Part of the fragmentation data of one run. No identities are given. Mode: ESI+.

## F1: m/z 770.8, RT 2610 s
118.4;48
121.0;44
136.1;41
159.0;77
176.0;42
184.1;47
227.0;100
430.9;72
431.0;43
566.9;66
611.6;44
629.5;86
639.5;69
731.5;47
768.6;59
769.0;45
770.5;47
770.6;86

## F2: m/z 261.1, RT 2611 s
135.0;47
135.1;29
179.0;34
192.1;23
201.1;17
215.6;4
230.8;42
261.0;23
261.1;100

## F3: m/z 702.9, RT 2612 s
57.0;37
57.9;28
104.1;33
159.0;56
184.1;59
227.0;100
313.3;30
330.1;31
339.3;85
362.9;40
364.3;59
430.9;61
482.3;32
561.5;31
566.9;49
639.5;66
701.3;32
702.5;60

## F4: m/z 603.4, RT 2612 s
104.1;30
129.0;25
197.0;30
198.0;23
223.9;23
226.9;45
246.1;29
302.2;24
391.2;23
532.3;39
532.4;31
596.5;24
600.4;23
601.4;39
601.5;39
603.3;25
603.4;100
603.5;25

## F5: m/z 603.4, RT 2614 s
104.1;29
179.0;25
226.9;25
275.7;28
421.6;30
517.4;27
518.4;27
518.4;25
532.4;24
532.9;29
554.4;28
583.7;28
600.4;30
601.4;32
601.5;34
601.5;26
603.4;100
603.5;24

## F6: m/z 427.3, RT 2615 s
60.4;25
151.3;17
159.0;27
159.0;32
167.1;17
227.0;78
276.2;20
284.8;17
289.2;22
359.2;22
362.9;20
385.2;22
405.2;22
405.3;24
425.3;23
427.3;30
427.3;100
427.4;23

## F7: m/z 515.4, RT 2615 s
70.5;11
135.0;13
175.0;14
212.1;12
213.1;11
215.0;14
264.0;11
392.9;11
395.2;16
451.5;15
490.0;18
511.8;15
512.3;14
512.8;14
512.9;12
513.3;19
515.4;100
515.4;11

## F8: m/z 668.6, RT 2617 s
135.0;33
184.1;28
227.0;54
227.0;27
266.0;29
297.9;31
362.9;25
437.2;27
563.3;26
599.4;28
601.4;26
647.6;25
650.6;29
665.5;52
666.2;25
666.5;30
666.6;25
668.6;100

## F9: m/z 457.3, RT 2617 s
148.3;7
161.1;4
318.2;4
342.7;5
351.2;8
364.7;4
376.9;6
386.2;5
393.3;5
403.1;6
403.2;9
413.3;4
442.4;6
455.3;6
457.2;5
457.4;100
457.4;8
457.5;7

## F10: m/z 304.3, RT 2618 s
51.9;25
124.0;20
137.8;28
138.9;23
198.0;16
212.2;40
213.3;18
214.3;15
214.7;15
215.4;17
241.5;14
289.3;19
293.4;15
301.1;19
301.4;16
304.1;17
304.2;19
304.3;100

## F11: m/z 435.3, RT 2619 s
96.3;9
124.1;11
141.7;9
159.0;12
228.1;9
302.2;9
313.6;10
353.3;10
354.3;12
367.2;14
371.2;18
375.3;20
376.3;10
380.3;10
433.2;15
433.3;12
435.2;11
435.3;100

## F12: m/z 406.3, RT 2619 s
66.1;21
159.0;16
175.1;20
177.1;19
214.9;15
227.0;19
264.3;17
308.2;18
323.1;18
335.4;17
338.1;17
351.4;22
359.2;15
360.3;27
361.3;15
403.3;18
404.3;21
406.3;100

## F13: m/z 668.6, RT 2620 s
159.0;24
202.1;23
327.2;21
362.9;25
377.8;25
440.4;20
510.4;22
544.4;22
555.8;25
566.1;21
600.4;23
601.6;25
635.4;25
665.1;20
665.5;56
666.4;22
668.4;26
668.6;100

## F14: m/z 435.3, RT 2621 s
137.1;10
167.0;12
216.2;11
226.9;11
229.0;12
248.1;12
292.6;13
302.2;13
335.4;10
353.3;10
375.3;10
375.3;12
376.3;13
432.2;11
432.3;13
433.3;12
435.3;100
435.3;12

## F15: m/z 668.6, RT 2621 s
135.0;27
162.9;22
188.1;26
242.9;26
282.0;25
283.3;30
311.3;27
341.0;22
471.2;29
473.2;23
574.4;23
665.4;25
665.5;33
666.6;21
666.6;26
668.4;35
668.6;100
668.7;22

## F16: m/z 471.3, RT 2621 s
128.1;26
195.4;22
226.9;29
261.1;30
266.0;23
270.0;21
337.0;33
389.2;35
403.3;43
405.3;29
413.3;36
437.8;28
468.4;28
469.3;22
469.4;23
471.3;25
471.3;100
471.4;25

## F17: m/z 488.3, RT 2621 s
146.1;23
159.0;24
218.9;33
251.0;19
263.1;28
280.7;23
287.0;22
321.1;20
323.1;26
357.2;29
386.2;24
407.0;21
416.9;21
478.3;30
485.1;22
486.3;26
488.3;100
488.4;27

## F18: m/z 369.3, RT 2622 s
80.9;10
101.0;10
105.1;12
109.1;11
154.2;12
165.2;10
181.0;10
235.0;10
281.2;10
294.0;9
299.2;11
301.2;13
301.6;11
324.3;11
347.1;11
350.7;9
353.3;12
369.3;100

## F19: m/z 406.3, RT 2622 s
87.6;37
135.0;41
184.1;89
192.1;38
211.9;38
258.1;34
264.3;27
271.0;43
275.3;31
339.2;23
389.3;44
401.0;29
403.2;66
403.4;26
404.3;45
404.3;34
406.3;100
406.4;28

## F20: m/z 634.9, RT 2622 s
58.3;23
86.3;27
142.9;27
159.0;38
226.9;74
299.1;23
362.9;100
369.5;36
430.9;77
498.9;25
598.4;24
631.1;25
631.3;23
631.4;22
631.5;22
632.4;24
634.5;23
635.1;31

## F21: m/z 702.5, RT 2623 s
146.1;27
159.0;49
184.1;46
227.0;100
339.3;50
340.3;43
362.9;39
364.3;29
365.3;25
430.9;68
495.2;33
510.3;29
561.5;41
563.5;25
566.9;45
639.5;32
681.5;25
702.5;50

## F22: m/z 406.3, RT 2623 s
128.0;34
135.0;35
135.1;26
145.5;34
184.1;31
226.9;28
264.3;33
265.3;28
296.2;26
300.0;34
317.2;26
320.3;43
360.4;28
362.2;26
376.2;26
403.3;27
404.2;59
406.3;100

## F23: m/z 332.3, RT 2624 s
91.1;26
111.5;8
153.6;24
198.0;20
222.0;3
232.1;22
241.3;12
264.9;16
266.0;29
280.9;14
282.5;24
289.7;3
290.1;18
290.9;17
332.2;15
332.3;100

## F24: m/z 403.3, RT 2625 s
91.0;22
96.9;22
101.2;20
123.1;23
159.0;23
159.0;27
159.8;16
184.1;39
234.6;31
266.0;31
283.3;19
288.0;15
301.2;19
360.3;18
400.2;16
401.3;25
403.2;24
403.3;100

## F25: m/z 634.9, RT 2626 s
45.1;17
142.0;22
159.0;31
205.6;18
226.4;18
227.0;100
309.0;20
313.3;18
362.9;44
498.9;17
498.9;34
511.4;22
511.9;18
514.8;23
598.4;20
632.4;23
632.6;16
632.9;17

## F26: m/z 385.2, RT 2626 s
172.0;29
212.6;39
233.2;24
245.1;28
248.1;35
321.0;22
325.7;29
334.7;32
338.3;42
339.3;24
340.3;22
345.2;24
360.1;26
383.3;100
383.3;28
385.2;22
385.2;77
385.3;28

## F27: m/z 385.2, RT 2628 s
110.6;39
135.0;30
163.6;34
181.2;31
201.8;30
212.2;28
212.2;29
239.1;43
287.1;36
297.3;28
338.3;73
340.3;30
343.6;40
344.1;28
368.3;34
383.3;72
385.2;43
385.2;100

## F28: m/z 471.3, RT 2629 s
144.9;39
198.0;31
243.6;32
261.1;37
266.0;34
271.0;33
311.9;38
362.9;38
392.1;33
403.3;37
404.3;31
406.1;31
406.3;35
469.2;30
469.4;35
469.5;33
471.1;39
471.3;100

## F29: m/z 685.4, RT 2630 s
138.1;17
143.1;14
186.2;19
227.0;15
228.0;15
229.0;17
319.2;17
326.2;16
327.2;16
372.2;15
439.4;16
524.7;14
596.7;19
617.5;34
674.8;21
682.6;15
685.3;14
685.4;100

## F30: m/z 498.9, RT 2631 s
80.2;19
111.0;19
127.3;19
135.0;24
159.0;53
165.7;20
227.0;100
228.0;21
262.0;22
355.1;23
362.9;36
363.9;19
430.0;21
467.3;22
496.3;75
496.8;41
497.2;20
497.4;25

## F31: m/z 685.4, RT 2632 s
85.4;17
159.0;19
259.2;18
262.0;18
306.2;17
341.0;19
341.3;19
421.2;17
453.3;16
454.4;19
550.2;19
551.2;18
618.5;29
650.9;19
664.6;17
685.4;31
685.4;100
685.5;20

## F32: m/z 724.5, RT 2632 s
80.0;27
123.7;27
125.1;23
147.1;25
149.1;23
164.0;29
184.1;43
227.0;28
430.9;25
482.3;27
488.8;25
580.6;25
685.4;100
686.4;40
687.4;24
721.5;48
721.5;36
724.5;73

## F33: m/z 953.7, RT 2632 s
227.0;31
271.0;25
294.9;36
362.9;24
376.0;22
376.9;20
498.9;22
612.4;21
624.8;22
627.9;23
720.6;20
742.8;21
746.5;56
747.5;24
778.8;29
814.9;22
818.8;21
953.7;100

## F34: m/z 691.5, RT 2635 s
107.0;39
135.0;49
151.0;40
227.0;66
263.2;40
273.2;41
283.7;42
331.4;41
341.2;43
362.9;47
420.3;38
420.9;41
511.3;39
556.9;43
687.9;50
691.1;39
691.5;100
691.5;87

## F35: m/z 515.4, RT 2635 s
227.0;44
227.2;46
229.1;44
242.9;47
294.9;53
334.9;46
341.3;43
360.2;57
362.9;44
459.9;48
468.3;45
497.4;47
511.9;51
513.3;45
513.4;47
515.3;46
515.4;100
515.5;49

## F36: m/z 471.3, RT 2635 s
109.7;40
130.0;51
144.0;38
159.0;36
188.2;49
222.0;32
266.0;100
271.0;65
271.0;34
281.1;39
287.2;33
375.4;41
390.3;34
468.3;46
468.8;38
471.1;41
471.3;97
471.3;80

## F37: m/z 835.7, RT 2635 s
147.0;96
159.0;53
227.0;46
362.9;59
651.6;51
652.6;93
653.5;51
653.6;51
654.6;58
702.9;100
760.0;52
777.6;51
778.6;45
780.6;52
833.6;83
833.6;57
835.6;68
835.7;87

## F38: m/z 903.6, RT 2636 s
130.0;39
208.0;42
227.0;100
295.0;40
632.4;37
653.6;68
655.6;42
703.9;38
774.6;62
778.6;49
780.6;61
835.6;71
838.5;40
840.6;42
842.4;49
861.9;41
901.6;53
903.7;96

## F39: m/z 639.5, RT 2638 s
109.1;36
121.0;33
207.6;49
226.9;41
265.6;36
325.1;37
464.2;34
503.2;47
559.3;39
575.3;36
602.3;51
617.4;50
636.4;47
636.9;38
637.3;43
637.6;42
639.4;36
639.5;100

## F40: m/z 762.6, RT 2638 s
83.8;16
117.7;16
179.1;16
184.1;100
340.9;18
362.9;16
428.3;14
490.8;14
576.8;14
624.5;15
677.8;18
693.6;15
696.4;15
758.5;16
758.6;15
759.8;15
760.6;18
762.6;39

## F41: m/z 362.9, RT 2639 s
130.0;32
130.3;36
139.6;23
150.0;35
157.0;16
159.0;57
210.7;31
227.0;100
230.1;34
279.1;30
284.3;39
344.2;21
360.1;32
361.3;43
361.4;23
363.2;37
363.2;34
363.3;39

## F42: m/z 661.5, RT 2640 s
253.2;23
319.2;20
363.3;17
395.8;17
415.2;16
423.3;16
427.4;18
459.0;16
575.5;16
585.5;17
592.5;27
629.4;18
639.7;23
640.5;17
658.4;19
659.9;16
661.3;17
661.4;100

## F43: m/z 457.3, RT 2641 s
145.9;20
185.0;26
219.0;32
235.1;36
307.1;21
314.3;25
381.5;30
390.2;27
415.3;25
454.2;16
454.4;18
455.2;24
455.2;31
455.3;24
455.4;26
457.3;21
457.3;100
457.4;13

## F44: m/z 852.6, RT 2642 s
147.0;92
151.0;50
184.1;100
264.0;47
271.0;43
294.9;40
391.1;40
437.2;41
581.3;46
637.6;41
666.6;39
680.2;40
713.6;43
725.5;41
780.6;39
784.6;42
797.6;52
850.4;39

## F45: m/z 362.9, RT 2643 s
54.2;19
58.9;17
149.0;22
158.0;24
159.0;52
160.0;18
227.0;100
263.1;15
305.2;19
324.0;16
343.0;19
345.3;14
361.1;34
361.2;19
361.3;15
361.4;18
363.2;46
363.3;38

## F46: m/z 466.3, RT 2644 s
51.6;46
130.0;38
130.0;34
198.0;39
234.0;44
266.0;66
266.0;30
287.2;34
294.3;40
320.2;34
329.7;35
405.4;55
451.2;35
451.3;40
463.2;38
466.3;100
466.5;48
466.5;41

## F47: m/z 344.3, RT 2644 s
54.6;36
122.9;51
149.0;33
199.1;35
221.8;39
228.9;40
233.8;16
240.3;41
278.1;41
287.1;38
301.2;34
302.2;33
305.2;40
319.1;41
340.4;24
342.3;28
344.3;100
344.4;19

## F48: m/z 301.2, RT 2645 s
60.7;17
73.4;12
82.3;14
91.1;20
103.7;14
141.0;12
200.6;16
212.2;15
217.7;14
246.6;17
249.4;17
282.3;15
284.1;18
287.7;14
299.1;15
299.2;14
301.1;17
301.2;100

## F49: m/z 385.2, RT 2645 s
135.0;19
149.0;16
167.8;13
193.6;19
217.8;11
247.6;14
248.2;14
254.2;14
308.3;16
308.8;14
339.4;14
382.3;15
382.8;11
383.3;26
383.3;12
385.2;12
385.2;100
385.3;30

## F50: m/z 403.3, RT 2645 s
61.8;15
134.1;14
137.6;15
146.1;14
194.0;13
214.0;10
216.2;11
226.9;13
266.0;16
292.4;10
333.2;11
338.3;9
351.0;12
360.3;9
361.3;16
399.0;9
403.3;100
403.3;10

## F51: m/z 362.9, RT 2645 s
99.4;41
134.1;24
149.0;37
157.1;31
159.0;30
169.2;24
185.1;28
194.0;37
217.6;31
227.0;100
274.2;36
277.2;31
360.3;30
360.4;30
361.1;23
363.2;70
363.2;26
363.3;59

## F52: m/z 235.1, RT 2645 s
47.1;20
159.6;29
183.0;14
212.0;27
213.0;29
214.0;23
233.1;22
235.1;100
235.2;25

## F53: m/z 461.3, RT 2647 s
174.7;29
206.0;23
278.1;29
325.1;24
347.2;28
379.3;25
385.2;25
395.3;25
396.3;24
418.1;25
439.3;25
458.3;28
458.3;28
459.2;28
459.3;33
459.3;51
459.4;27
461.3;100

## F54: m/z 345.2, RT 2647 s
116.1;29
133.1;33
161.1;22
183.1;26
233.1;24
234.1;26
242.4;25
245.1;25
283.1;21
287.2;17
298.3;18
301.2;39
302.2;18
321.1;20
328.3;26
330.2;18
345.2;100
345.3;19

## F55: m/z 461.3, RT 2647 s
149.1;17
175.5;16
234.1;16
272.2;18
301.2;15
305.2;16
379.3;30
393.2;31
395.3;31
400.3;33
401.3;14
458.4;30
459.3;19
459.5;23
461.2;17
461.3;100
461.4;22
461.5;21

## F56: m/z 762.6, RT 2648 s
184.1;100
184.1;16
202.1;18
211.1;16
247.2;17
258.5;15
391.3;16
449.4;18
508.3;15
618.5;17
618.6;17
691.5;21
692.5;23
693.5;17
695.6;20
750.8;17
760.6;25
762.6;99

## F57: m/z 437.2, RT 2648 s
255.0;23
277.2;27
289.2;29
301.2;100
302.2;23
310.2;27
351.4;41
367.3;33
368.3;26
370.2;27
371.1;29
371.2;39
435.3;75
435.3;40
435.3;31
437.2;35
437.2;31
437.3;55

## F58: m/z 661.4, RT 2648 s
77.1;15
159.1;14
184.1;14
275.2;13
311.3;12
337.2;12
344.2;12
393.3;11
447.3;12
646.6;14
657.4;11
658.4;13
658.5;24
658.6;12
659.4;15
659.5;15
661.5;100
661.6;19

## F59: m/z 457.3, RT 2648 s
97.1;36
123.0;22
142.9;27
159.0;31
277.2;34
346.6;23
378.2;23
391.9;22
409.2;24
439.3;32
441.2;27
454.8;26
455.3;43
455.4;24
457.0;24
457.1;22
457.2;28
457.3;100

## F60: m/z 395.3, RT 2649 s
133.1;23
137.1;21
146.1;23
149.0;28
174.2;21
178.1;21
223.9;27
229.1;22
254.1;24
305.5;27
313.0;21
313.2;24
350.2;36
393.2;37
393.2;37
393.3;26
393.4;27
395.3;100

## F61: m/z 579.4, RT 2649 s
94.1;16
104.1;17
110.7;18
137.6;19
184.1;19
204.1;23
248.1;16
301.2;100
302.2;16
327.3;15
355.8;15
357.0;20
449.3;17
561.6;17
576.4;17
577.4;21
577.9;19
579.4;60

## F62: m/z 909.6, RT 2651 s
184.1;16
208.0;17
346.2;17
457.2;20
477.3;17
523.4;15
566.6;18
593.4;15
766.8;16
852.6;16
889.7;17
906.5;21
906.7;22
907.6;22
907.7;17
907.8;18
909.6;100
909.8;26

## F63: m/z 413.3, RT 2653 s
141.1;39
142.5;26
176.6;25
202.4;28
294.2;31
313.3;32
314.3;27
317.1;24
343.2;27
358.3;32
371.2;25
372.2;24
395.3;24
411.3;27
413.1;24
413.1;35
413.3;100
413.3;41

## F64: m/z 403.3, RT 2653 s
119.9;30
122.1;17
146.0;15
283.3;15
308.1;14
356.2;17
360.3;16
374.4;16
377.9;17
378.6;18
387.3;17
401.2;17
401.2;16
401.3;24
403.3;100
403.3;36
403.3;16
403.4;19

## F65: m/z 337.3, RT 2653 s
52.5;22
87.7;24
89.0;19
125.0;21
164.5;21
207.2;19
213.6;14
256.3;14
275.3;14
299.2;24
313.8;19
320.9;21
335.2;23
335.3;18
335.3;17
337.1;22
337.2;18
337.3;100

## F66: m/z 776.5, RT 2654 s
141.3;17
147.0;38
149.8;18
184.1;54
250.2;18
403.3;27
405.3;24
406.3;19
487.2;17
594.5;22
635.5;17
643.2;17
721.5;17
772.5;17
773.5;20
774.6;22
775.0;17
776.5;100

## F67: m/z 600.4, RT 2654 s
93.0;27
184.1;26
211.0;29
213.0;24
215.0;30
301.2;44
395.3;26
531.3;26
541.3;60
596.6;35
597.4;25
597.4;27
597.5;28
598.4;44
598.5;24
598.6;26
600.3;35
600.4;100

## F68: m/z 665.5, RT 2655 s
141.1;30
184.1;26
294.9;21
295.2;22
301.2;24
312.3;25
314.3;23
317.2;22
385.2;21
450.4;26
493.3;33
541.3;28
542.6;22
663.4;55
663.5;29
665.4;32
665.5;100
665.6;24

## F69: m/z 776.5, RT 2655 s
147.0;18
149.1;15
184.1;42
185.1;16
341.3;16
382.5;20
403.3;33
420.2;17
441.2;16
454.8;16
572.5;17
593.4;21
597.5;17
713.5;18
773.5;18
774.5;23
774.6;17
776.5;100

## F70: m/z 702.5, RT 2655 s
136.1;36
308.3;45
332.3;36
339.3;100
362.9;33
364.3;59
368.3;36
430.9;34
518.5;33
561.5;53
639.5;72
698.5;35
700.5;61
700.5;45
700.7;34
700.8;38
702.5;48
702.6;89

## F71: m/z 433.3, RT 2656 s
172.1;19
187.1;18
188.1;22
216.1;20
227.0;20
286.9;18
321.1;19
333.2;19
342.3;24
344.2;19
377.2;26
417.3;19
430.8;20
431.3;31
431.3;33
433.3;100
433.3;20
433.4;19

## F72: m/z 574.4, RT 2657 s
165.0;31
184.1;25
186.1;43
244.1;30
302.2;26
369.2;24
391.3;25
439.1;29
441.3;25
472.5;25
516.3;27
566.2;25
571.4;25
571.9;25
572.4;29
572.5;27
574.2;26
574.4;100

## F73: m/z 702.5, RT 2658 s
49.3;59
81.6;52
135.1;61
175.1;51
260.0;56
265.3;53
313.3;96
339.3;83
340.3;81
364.3;100
430.9;57
561.5;70
635.1;52
639.5;79
699.4;62
700.4;92
700.5;67
702.5;70

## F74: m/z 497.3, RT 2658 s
110.1;39
110.3;59
227.0;37
239.0;38
285.0;51
363.9;54
396.3;47
421.3;42
423.3;44
429.2;52
431.3;42
432.3;37
457.2;46
494.4;46
494.6;46
495.6;46
497.2;45
497.3;100

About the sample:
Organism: Mus musculus
MS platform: maXis
Material: intestine
Data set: Autism MIA mouse model 20140808
Tags: proteomics
